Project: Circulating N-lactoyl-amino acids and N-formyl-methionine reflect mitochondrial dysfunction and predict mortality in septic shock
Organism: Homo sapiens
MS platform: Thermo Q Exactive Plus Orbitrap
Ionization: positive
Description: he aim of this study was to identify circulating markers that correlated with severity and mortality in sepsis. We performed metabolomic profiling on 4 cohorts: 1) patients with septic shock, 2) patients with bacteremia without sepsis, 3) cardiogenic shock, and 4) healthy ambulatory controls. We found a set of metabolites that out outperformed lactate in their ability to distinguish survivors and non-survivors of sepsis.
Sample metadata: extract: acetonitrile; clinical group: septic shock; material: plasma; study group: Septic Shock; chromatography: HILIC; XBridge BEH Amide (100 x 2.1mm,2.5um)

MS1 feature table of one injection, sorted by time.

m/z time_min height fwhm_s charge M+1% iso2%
291.127 5.74 6.7e5 5 - - -
76.039 5.74 6.5e5 6 - - -
78.046 5.74 6.5e5 7 - - -
165.100 5.74 5.5e5 6 - - -
310.931 5.74 3.5e5 5 - - -
156.042 5.74 3.3e5 10 - - -
202.006 5.76 1.7e6 6 - - -
554.943 5.76 1.7e6 8 - - -
275.154 5.76 1.6e6 6 - - -
309.977 5.76 1.6e6 5 - - -
204.013 5.76 1.5e6 5 - - -
472.940 5.76 1.5e6 7 - - -
307.971 5.76 1.4e6 6 - - -
241.999 5.76 1.3e6 3 - - -
137.029 5.76 1.3e6 7 - - -
694.988 5.76 1.3e6 7 - - -
244.006 5.76 1.2e6 6 - - -
214.056 5.76 1.1e6 8 - - -
266.098 5.76 1.1e6 6 - - -
636.946 5.76 1.0e6 7 - - -
776.991 5.76 1.0e6 6 - - -
546.956 5.76 9.8e5 8 - - -
199.142 5.76 8.8e5 5 - - -
718.948 5.76 7.9e5 6 - - -
555.986 5.76 7.4e5 5 - - -
389.974 5.76 7.3e5 5 - - -
257.143 5.76 7.2e5 5 - - -
301.990 5.76 7.2e5 5 - - -
471.976 5.76 6.7e5 5 - - -
473.984 5.76 6.2e5 5 - - -
800.952 5.76 6.0e5 8 - - -
635.982 5.76 6.0e5 7 - - -
299.984 5.76 5.9e5 5 - - -
301.036 5.76 5.5e5 9 - - -
858.993 5.76 5.5e5 7 - - -
776.028 5.76 5.4e5 6 - - -
128.948 5.76 5.1e5 7 - - -
296.060 5.76 4.8e5 11 - - -
637.990 5.76 4.6e5 5 - - -
505.955 5.76 4.5e5 15 - - -
282.071 5.76 3.9e5 6 - - -
652.920 5.76 3.8e5 6 - - -
558.937 5.76 3.7e5 5 - - -
882.954 5.76 3.3e5 15 - - -
318.191 5.76 3.0e5 5 - - -
816.924 5.76 2.4e5 7 - - -
368.019 5.78 1.8e6 5 - - -
532.025 5.78 1.5e6 5 - - -
614.028 5.78 1.1e6 6 - - -
575.977 5.78 1.1e6 8 - - -
391.980 5.78 1.0e6 5 - - -
612.021 5.78 1.0e6 5 - - -
657.979 5.78 8.2e5 8 - - -
694.025 5.78 7.4e5 5 - - -
696.031 5.78 7.0e5 5 - - -
90.977 5.78 6.7e5 33 - - -
553.980 5.78 5.6e5 5 - - -
739.982 5.78 5.5e5 8 - - -
669.960 5.78 5.4e5 9 - - -
534.493 5.78 5.1e5 5 - - -
78.106 5.78 3.9e5 8 - - -
717.985 5.78 3.8e5 5 - - -
640.939 5.78 3.6e5 18 - - -
354.009 5.78 3.5e5 17 - - -
780.984 5.78 3.5e5 8 - - -
763.944 5.78 3.3e5 15 - - -
357.157 5.78 3.0e5 5 - - -
964.957 5.78 2.6e5 18 - - -
134.019 5.78 2.2e5 6 - - -
691.496 5.80 1.2e6 13 2 42 -
638.012 5.80 9.8e5 9 - - -
418.989 5.80 7.9e5 20 - - -
616.978 5.80 7.7e5 9 - - -
534.975 5.80 7.4e5 9 - - -
269.145 5.80 7.3e5 9 - - -
710.962 5.80 7.2e5 9 - - -
628.959 5.80 6.8e5 7 - - -
698.981 5.80 6.6e5 13 - - -
792.964 5.80 6.0e5 9 - - -
332.095 5.80 5.1e5 7 - - -
751.963 5.80 4.5e5 10 - - -
681.940 5.80 3.7e5 14 - - -
93.667 5.80 2.3e5 5 - - -
772.997 5.81 1.5e6 14 2 49 -
609.493 5.81 1.3e6 16 - - -
269.018 5.81 1.2e6 20 - - -
703.476 5.81 1.2e6 17 - - -
350.979 5.81 9.5e5 31 - - -
75.444 5.81 9.2e5 9 - - -
720.016 5.81 9.0e5 13 2 64 -
802.019 5.81 8.4e5 11 2 62 -
268.975 5.81 8.3e5 30 - - -
336.986 5.81 7.6e5 32 - - -
172.980 5.81 7.3e5 32 - - -
937.004 5.81 6.8e5 10 2 58 -
500.992 5.81 6.2e5 17 - - -
587.958 5.81 6.0e5 14 - - -
978.005 5.81 5.5e5 10 - - -
908.483 5.81 5.5e5 16 - - -
879.462 5.81 4.6e5 17 - - -
761.518 5.81 4.6e5 13 - - -
84.556 5.81 4.5e5 6 - - -
450.976 5.81 4.5e5 13 - - -
354.077 5.81 4.4e5 5 - - -
295.014 5.81 4.4e5 5 - - -
821.986 5.81 4.2e5 8 - - -
251.983 5.81 4.1e5 21 - - -
351.031 5.81 4.1e5 11 - - -
786.985 5.81 4.0e5 9 - - -
833.967 5.81 3.7e5 7 - - -
576.478 5.81 3.6e5 11 - - -
874.968 5.81 3.4e5 10 - - -
434.984 5.81 3.4e5 20 - - -
87.218 5.81 3.1e5 18 - - -
517.935 5.81 3.1e5 20 - - -
266.609 5.81 2.7e5 30 - - -
108.249 5.81 2.5e5 17 - - -
664.998 5.81 2.3e5 11 - - -
825.980 5.83 1.5e6 15 2 52 -
813.999 5.83 1.3e6 13 2 65 -
855.000 5.83 1.2e6 11 - - -
919.964 5.83 1.1e6 11 - - -
907.983 5.83 1.1e6 11 - - -
878.961 5.83 1.0e6 16 - - -
896.003 5.83 1.0e6 8 - - -
104.956 5.83 8.3e5 8 - - -
785.479 5.83 7.2e5 14 - - -
268.849 5.83 6.6e5 10 - - -
867.482 5.83 5.6e5 15 - - -
843.521 5.83 5.2e5 7 - - -
949.484 5.83 5.1e5 13 2 117 -
884.021 5.83 5.1e5 13 2 55 -
896.504 5.83 5.1e5 5 - - -
268.949 5.83 4.8e5 31 - - -
186.909 5.83 4.2e5 10 - - -
722.943 5.83 3.7e5 10 - - -
599.938 5.83 3.4e5 14 - - -
381.079 5.85 1.8e6 5 - - -
732.498 5.85 9.1e5 14 2 45 -
406.132 5.85 6.9e5 7 - - -
855.502 5.85 6.0e5 9 - - -
486.488 5.85 5.9e5 14 - - -
989.984 5.85 4.3e5 11 - - -
268.971 5.85 3.5e5 17 - - -
149.019 5.85 3.4e5 28 - - -
638.513 5.85 3.4e5 11 - - -
104.920 5.85 1.9e5 10 - - -
269.011 5.87 1.5e6 17 - - -
479.284 5.87 1.5e6 5 - - -
415.143 5.87 1.4e6 6 - - -
497.146 5.87 1.3e6 7 - - -
447.109 5.87 7.7e5 5 - - -
579.149 5.87 7.4e5 6 - - -
105.029 5.87 7.0e5 8 - - -
105.004 5.87 4.6e5 13 - - -
268.966 5.87 3.3e5 13 - - -
661.151 5.87 3.3e5 5 - - -
87.977 5.89 1.0e6 34 - - -
228.022 5.89 9.7e5 32 - - -
187.003 5.89 8.2e5 16 - - -
581.992 5.89 5.8e5 6 - - -
920.465 5.89 5.1e5 13 - - -
419.187 5.89 4.9e5 5 - - -
84.556 5.89 4.5e5 9 - - -
187.083 5.89 3.2e5 11 - - -
510.951 5.89 2.9e5 13 - - -
87.749 5.89 2.7e5 29 - - -
879.963 5.89 2.0e5 9 - - -
295.025 5.91 1.7e6 6 - - -
683.059 5.91 1.5e6 5 - - -
379.008 5.91 1.2e6 6 - - -
213.022 5.91 1.1e6 6 - - -
151.048 5.91 1.1e6 6 - - -
461.011 5.91 1.1e6 6 - - -
744.478 5.91 9.4e5 13 - - -
350.984 5.91 9.0e5 18 - - -
84.044 5.91 8.5e5 6 - - -
186.984 5.91 8.4e5 22 - - -
152.032 5.91 8.3e5 5 - - -
625.017 5.91 7.7e5 6 - - -
570.012 5.91 7.4e5 5 - - -
707.020 5.91 7.2e5 6 - - -
543.014 5.91 7.1e5 7 - - -
207.014 5.91 7.0e5 5 - - -
765.062 5.91 6.3e5 5 - - -
529.011 5.91 6.1e5 5 - - -
527.991 5.91 5.9e5 17 - - -
611.014 5.91 5.9e5 7 - - -
652.015 5.91 5.2e5 5 - - -
847.064 5.91 5.0e5 5 - - -
826.982 5.91 4.5e5 11 - - -
459.031 5.91 3.9e5 5 - - -
498.970 5.91 3.7e5 15 - - -
499.990 5.91 3.6e5 5 - - -
458.970 5.93 8.1e5 18 - - -
104.980 5.93 6.5e5 15 - - -
540.991 5.93 4.1e5 6 - - -
582.995 5.93 4.0e5 30 - - -
244.954 5.93 3.1e5 22 - - -
756.959 5.93 2.8e5 9 - - -
